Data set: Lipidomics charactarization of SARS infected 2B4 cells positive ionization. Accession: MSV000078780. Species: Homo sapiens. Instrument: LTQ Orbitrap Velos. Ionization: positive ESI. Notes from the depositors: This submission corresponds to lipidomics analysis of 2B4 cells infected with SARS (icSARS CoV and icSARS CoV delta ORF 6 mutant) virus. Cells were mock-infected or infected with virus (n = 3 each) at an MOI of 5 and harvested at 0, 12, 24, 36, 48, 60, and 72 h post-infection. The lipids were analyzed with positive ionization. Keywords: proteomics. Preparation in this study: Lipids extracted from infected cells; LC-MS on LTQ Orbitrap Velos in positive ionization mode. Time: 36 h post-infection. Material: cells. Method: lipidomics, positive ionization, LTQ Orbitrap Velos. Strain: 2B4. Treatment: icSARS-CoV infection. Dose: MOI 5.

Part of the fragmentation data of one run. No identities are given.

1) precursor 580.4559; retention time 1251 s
strong (>30%): 321.176 398.239 525.150
medium (5-30%): 184.005 265.079 537.382 562.431 571.563
weak (<5%): 221.047 270.237 304.225 322.215 336.390 350.193 382.241 392.271 395.355 439.361 446.395 469.102 544.462 545.401 563.377

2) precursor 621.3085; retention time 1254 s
strong (>30%): 565.269 621.317
medium (5-30%): 566.246
weak (<5%): 415.153 509.222 603.401

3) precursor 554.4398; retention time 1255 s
strong (>30%): 295.129 372.191 536.435
medium (5-30%): 413.254 506.442 510.424 537.406
weak (<5%): 149.166 163.176 209.137 267.107 270.200 286.194 288.339 304.252 324.262 341.166 354.265 356.284 368.192 369.328 373.031 412.230 428.252 498.343 511.313 518.357 545.572

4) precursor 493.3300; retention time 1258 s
strong (>30%): 325.106 381.149 419.232 437.241 476.283
medium (5-30%): 269.034 307.096 363.160 457.288 475.238
weak (<5%): 135.017 183.986 209.039 231.165 251.018 255.233 324.361 327.161 393.290 420.144 423.238 433.316 435.189 436.205 447.345 449.342 455.345 458.335

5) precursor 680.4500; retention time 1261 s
strong (>30%): 184.004
medium (5-30%): 177.026 178.047 662.403 663.424
weak (<5%): 179.078 184.893 424.181 495.513 496.451 615.261 620.505 624.478 627.478 645.197 648.438 650.389 664.180

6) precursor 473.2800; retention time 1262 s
strong (>30%): 311.126 389.199
medium (5-30%): 323.130 399.191 417.196 455.271
weak (<5%): 151.087 163.107 298.272 361.125 365.178 373.199 389.820 391.168 403.151 417.800 437.251

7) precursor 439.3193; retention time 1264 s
strong (>30%): 233.107 365.196 383.237 421.271 439.314
medium (5-30%): 284.281 285.257 327.203 353.248 397.202 403.304 420.297 422.289
weak (<5%): 177.016 234.046 271.114 313.235 315.197 339.299 355.237 364.234 369.198 379.272 384.206 393.251 395.325 401.264 411.249

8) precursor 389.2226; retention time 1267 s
strong (>30%): 332.300 333.215 371.269
medium (5-30%): 129.045 245.096 270.259 277.191 288.287 298.315 299.297 314.272 315.251 329.266 331.259 343.236 353.273 361.358 370.310 372.236
weak (<5%): 137.002 195.100 196.202 263.115 287.185 305.261 319.191 334.157 345.244

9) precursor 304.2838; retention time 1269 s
strong (>30%): 122.030 256.227 286.223 287.120
medium (5-30%): 234.150 242.163 247.167 248.166 257.270 258.227 260.258 262.142 268.251 285.266
weak (<5%): 86.096 135.121 205.158 216.190 219.032 221.122 222.200 233.141 244.179 246.157 259.155 267.162 269.177 276.237

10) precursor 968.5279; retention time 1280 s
strong (>30%): 703.378 857.531 951.499
medium (5-30%): 573.404 759.414 817.542 835.481 950.673
weak (<5%): 289.121 419.279 475.282 493.286 546.418 569.252 707.752 708.606 719.397 853.620 877.486 895.470 907.180 909.506 912.557 924.563 925.443 932.884 933.631 952.716

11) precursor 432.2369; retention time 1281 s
strong (>30%): 414.275 415.202
medium (5-30%): 171.108 172.101 279.124 289.173 317.301 320.934 322.894 331.282 344.044 361.280 362.264 375.201 376.182 396.338 397.311 403.312 404.299 413.459
weak (<5%): 270.260 280.097 298.328 316.347 372.302 385.341 386.283 423.128

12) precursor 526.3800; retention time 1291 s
strong (>30%): 507.386 508.366
medium (5-30%): 184.016 185.014 270.246 271.245 509.373
weak (<5%): 186.000 211.050 267.143 272.217 339.259 344.170 385.249 470.181 506.414

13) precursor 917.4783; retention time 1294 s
strong (>30%): 847.445
medium (5-30%): 657.576 873.566 899.592

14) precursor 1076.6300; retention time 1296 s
strong (>30%): 834.494 835.499
medium (5-30%): 265.143 549.312 550.329 551.348 833.474 1059.617
weak (<5%): 266.168 326.210 327.203 499.335 610.172 611.456 613.191 681.485 742.489 794.434 836.257 911.653 929.659 938.259 1005.541 1013.501 1015.543 1016.734 1041.595 1058.514

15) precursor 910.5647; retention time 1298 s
strong (>30%): 650.541 725.388 781.384 819.478 837.433
medium (5-30%): 282.957 509.270 628.591 649.578 707.440 763.417 875.543 892.502 893.542
weak (<5%): 321.390 365.199 543.395 572.367 599.378 617.375 668.513 669.420 724.391 782.281 783.222 838.421 867.639 890.748

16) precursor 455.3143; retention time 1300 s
strong (>30%): 399.273
medium (5-30%): 233.140 303.209 385.310
weak (<5%): 353.322 354.246 398.434 409.212 436.413 437.334

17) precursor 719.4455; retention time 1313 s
strong (>30%): 544.294
medium (5-30%): 478.137 488.241 516.216 534.185 600.373 656.437
weak (<5%): 183.990 267.085 366.270 368.141 432.187 460.165 526.273 544.920 572.280 582.338 590.163 638.498 689.246 701.464

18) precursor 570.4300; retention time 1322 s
strong (>30%): 311.134 360.235 388.199 552.419 553.359
medium (5-30%): 270.212 282.185 283.113 288.250 304.222 330.269 361.236 370.268 444.237 526.539 561.745
weak (<5%): 184.003 237.163 281.106 286.101 326.223 332.263 359.167 372.248 395.233 514.424 522.435 535.294

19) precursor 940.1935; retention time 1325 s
strong (>30%): 566.157
medium (5-30%): 339.969 584.146 923.074
weak (<5%): 538.172

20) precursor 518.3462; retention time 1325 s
strong (>30%): 445.283 462.268 483.309 500.418 501.315
medium (5-30%): 262.209 264.321 277.853 315.319 371.279 377.332 389.074 399.292 435.287 443.293 444.270 447.322 458.395 459.294 461.265 472.293 473.294 482.400 488.326 499.328 502.109 507.766 509.576

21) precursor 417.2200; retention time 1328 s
strong (>30%): 129.049 361.160 389.218
medium (5-30%): 119.048 120.052 297.102 311.131 347.146 375.177 399.247
weak (<5%): 121.037 130.024 157.092 165.053 233.133 270.266 279.165 296.107 305.097 315.192 323.130 343.155 349.116 381.262 390.140 398.350

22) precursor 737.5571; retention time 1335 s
strong (>30%): 263.212 639.555 707.410 719.396 720.504
medium (5-30%): 184.154 341.288 453.221 471.190 475.472 477.345 495.454 506.358 552.523 561.307 562.406 570.494 596.460 618.454 667.232 677.479 681.451 693.360 701.594 702.512 709.050 709.838 729.004

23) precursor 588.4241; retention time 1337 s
strong (>30%): 270.228 570.357 571.325
medium (5-30%): 132.163 359.306 403.269 425.406 441.366 447.277 459.321 473.319 475.252 485.322 515.506 517.357 527.288 532.329 542.427 544.314 545.324 552.487 553.315 560.389 579.654
weak (<5%): 392.313 443.320 501.249 572.392

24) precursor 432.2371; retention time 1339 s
strong (>30%): 171.103 172.120 414.268 415.219
medium (5-30%): 147.050 173.091 273.211 315.225 316.210 317.300 321.016 322.911 329.239 330.205 349.268 361.254 362.288 369.267 375.294 376.257 385.315 386.288 413.432
weak (<5%): 270.328 279.174 288.277 322.036 423.390

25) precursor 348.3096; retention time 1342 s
strong (>30%): 151.040 152.023 278.178 286.298 291.111 292.114 330.224 331.201
medium (5-30%): 89.124 133.011 134.060 184.069 213.125 221.115 222.138 250.180 255.203 259.240 260.193 277.136 285.356 293.091 302.024 304.234 306.183 313.238 320.308
weak (<5%): 333.205

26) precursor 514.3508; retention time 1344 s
strong (>30%): 441.262 497.316
medium (5-30%): 270.223 385.174 496.470
weak (<5%): 227.164 255.212 271.246 277.082 288.269 304.238 329.035 399.352 443.397 444.413 458.247 459.326 467.415 468.244 469.341 479.278 495.478 505.269 505.964

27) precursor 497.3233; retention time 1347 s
strong (>30%): 441.248 479.360
medium (5-30%): 183.966 342.320 367.235 381.240 442.214 451.300 461.199 480.349
weak (<5%): 270.288 288.325 291.004 303.247 311.238 341.343 371.273 385.183 395.379 397.376 423.147 439.355 440.321 453.403 459.330 462.220 469.375 478.472

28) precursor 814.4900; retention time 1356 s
strong (>30%): 629.579
medium (5-30%): 549.319 628.644 796.620 797.561
weak (<5%): 183.998 207.975 573.310 627.576 673.487 699.443 715.655 716.609 727.592 778.492 779.533 795.599 814.487

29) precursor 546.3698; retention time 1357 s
strong (>30%): 529.379
medium (5-30%): 177.109 249.033 511.414 528.482
weak (<5%): 227.166 278.144 313.299 316.337 403.260 459.388 486.424 487.350 490.270 510.460 512.364 518.503 527.741 537.732 546.375

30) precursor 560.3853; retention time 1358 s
strong (>30%): 542.332 543.330
medium (5-30%): 291.271 335.225 343.220 397.412 417.204 445.435 486.302 487.278 490.340 500.406 504.269 514.359 524.344 525.392
weak (<5%): 235.155 243.112 253.170 288.160 339.257 364.315 434.189 501.349 515.296 516.426 532.353 549.072

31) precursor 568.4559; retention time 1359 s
strong (>30%): 358.197 550.457
medium (5-30%): 195.072 281.148 551.457
weak (<5%): 139.107 149.161 151.069 167.205 268.324 298.270 309.184 310.166 314.332 340.187 342.206 354.292 359.249 498.436 512.453 520.424 524.564

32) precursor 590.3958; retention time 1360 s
strong (>30%): 573.400
medium (5-30%): 132.055 177.030 572.428
weak (<5%): 133.039 291.278 305.336 335.245 380.220 381.370 392.259 447.362 449.382 503.353 517.327 529.418 530.333 534.394 554.536 555.415 560.373 575.181

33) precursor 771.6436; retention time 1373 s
strong (>30%): 753.522 754.665
medium (5-30%): 184.006 194.959 337.334 407.301 408.306 433.310 459.412 586.624 599.647 603.665 630.625 631.559 655.774 673.635 674.571 680.443 697.756 698.443 701.279 711.629 727.457 735.494 736.536 743.485 755.544
weak (<5%): 715.293

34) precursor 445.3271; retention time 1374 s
strong (>30%): 345.204
medium (5-30%): 389.197 415.291 427.277 429.090
weak (<5%): 288.245 316.277 333.039 346.227 385.256 428.399

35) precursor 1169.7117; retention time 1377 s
strong (>30%): 698.548 1151.714
medium (5-30%): 302.313 518.606 536.502 716.462 860.668 1152.864
weak (<5%): 385.339 554.506 723.568 725.383 820.709 822.600 842.463 854.601 856.537 958.439 999.719 1023.725 1033.461 1075.159 1084.740 1088.536 1109.680 1123.290 1133.554 1155.310

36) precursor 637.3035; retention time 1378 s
strong (>30%): 581.270
medium (5-30%): 582.232 629.054
weak (<5%): 184.030 502.794 525.208 607.190 618.641 619.514 620.533

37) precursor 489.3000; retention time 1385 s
strong (>30%): 433.243 451.289 453.300
medium (5-30%): 400.986 415.249 443.344 471.361 472.346
weak (<5%): 229.187 298.297 341.281 363.271 377.230 389.231 402.033 416.225 419.308 429.416 432.374 441.290 445.298 446.299 452.336 454.209 459.455 461.373 470.540 480.657

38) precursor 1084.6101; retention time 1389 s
strong (>30%): 819.454 857.492
medium (5-30%): 289.226 535.352 573.393 741.459 777.501 779.517 909.424 969.455 1048.828 1066.579 1067.582
weak (<5%): 302.345 325.173 493.268 597.569 609.401 611.476 625.386 733.506 743.428 759.593 817.718 951.506 999.545 1038.728 1049.669

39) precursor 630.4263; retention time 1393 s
strong (>30%): 172.056 403.202 459.281 613.328
medium (5-30%): 155.025 347.145 574.373
weak (<5%): 172.860 341.256 342.258 343.258 345.264 557.338 595.328 611.738

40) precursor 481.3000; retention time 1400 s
strong (>30%): 381.188 425.241
medium (5-30%): 435.325 445.299 451.264 463.298
weak (<5%): 226.252 233.101 244.203 340.319 363.167 369.140 382.318 383.248 397.207 407.208 421.216 443.334 446.292 453.331 462.457 464.279 472.228

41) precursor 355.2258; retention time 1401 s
strong (>30%): 299.128
medium (5-30%): 239.156 265.230 266.986 298.117 319.229 327.200 337.209
weak (<5%): 243.086 247.186 253.173 264.240 266.324 269.121 271.211 281.225 282.228 283.224 285.044 297.110 308.207 309.268 311.237 313.173 336.248 338.232 339.216 340.171

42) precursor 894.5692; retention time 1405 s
strong (>30%): 653.248 709.307 765.356
medium (5-30%): 543.309 597.210 691.382 747.455 803.514 821.370 859.574
weak (<5%): 487.298 527.329 599.375 635.311 653.902 710.013 766.071 876.720 877.579 894.573

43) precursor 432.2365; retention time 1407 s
strong (>30%): 311.267 415.289
medium (5-30%): 315.190 342.983 343.987 375.210 376.220 385.265 386.275 414.314
weak (<5%): 143.021 144.033 171.050 172.070 273.202 309.254 312.301 316.205 318.775 320.877 322.965 342.006 345.111 361.181 362.185 372.245 397.342 413.335

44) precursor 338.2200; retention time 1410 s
strong (>30%): 268.235 281.122 282.114 323.172
medium (5-30%): 161.083 174.072 270.196 303.254 320.232 321.295
weak (<5%): 95.123 109.078 123.144 163.139 175.037 176.085 188.148 198.068 240.219 245.278 246.214 263.300 282.987 302.269 309.235 310.229 319.318 324.237

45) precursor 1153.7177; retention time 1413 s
strong (>30%): 574.373 844.693 846.835 888.455 1109.645 1135.718
medium (5-30%): 502.715 520.419 659.427 682.611 700.833 792.385 823.287 840.712 845.787 850.675 862.775 1034.642 1037.661 1038.559 1060.532 1094.694 1100.886 1112.616 1117.787 1118.784 1131.067 1136.676

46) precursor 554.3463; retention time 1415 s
strong (>30%): 295.134 537.317
medium (5-30%): 270.237 304.268 344.197 372.246 413.272 498.348 536.306
weak (<5%): 141.061 155.008 169.039 183.120 211.063 225.129 256.194 267.115 286.293 288.305 298.297 299.250 316.226 439.291 481.356 506.527 508.392 510.470 537.944

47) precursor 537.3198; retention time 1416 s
strong (>30%): 269.051 518.541 519.552 520.256
medium (5-30%): 191.045 209.046 264.202 270.094 277.123 281.008 282.074 289.128 341.164 439.208 455.338 481.265 501.345 504.101 506.452 507.461
weak (<5%): 173.013 272.234 288.234 313.266 314.256 480.344 520.989 528.594

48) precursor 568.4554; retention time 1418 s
strong (>30%): 195.099 281.158 358.201
medium (5-30%): 149.074 167.099 512.294 520.457 524.428 550.463 551.457
weak (<5%): 125.101 139.001 151.067 196.039 253.204 270.251 282.156 310.286 314.377 332.351 340.313 342.285 532.516

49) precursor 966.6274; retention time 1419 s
strong (>30%): 819.483 837.500 875.551 893.548
medium (5-30%): 931.644 949.675
weak (<5%): 543.326 599.445 655.419 671.391 699.409 836.366 838.688 894.348 948.640

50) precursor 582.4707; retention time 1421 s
strong (>30%): 295.150 372.218 582.479
medium (5-30%): 296.149 526.221 564.427 565.412
weak (<5%): 265.118 266.092 267.118 270.240 288.227 298.307 322.226 323.178 324.236 354.207 356.219 373.206 397.334 441.322 520.436 525.261 527.237 534.432 538.431 547.401 573.387

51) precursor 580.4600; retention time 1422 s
strong (>30%): 265.110 321.170
medium (5-30%): 221.068 237.123 270.231 304.253 398.227 506.470 524.423 525.194 562.417 580.464
weak (<5%): 179.026 256.224 266.113 286.238 293.294 342.211 356.283 392.357 439.359 536.429 563.392 571.636
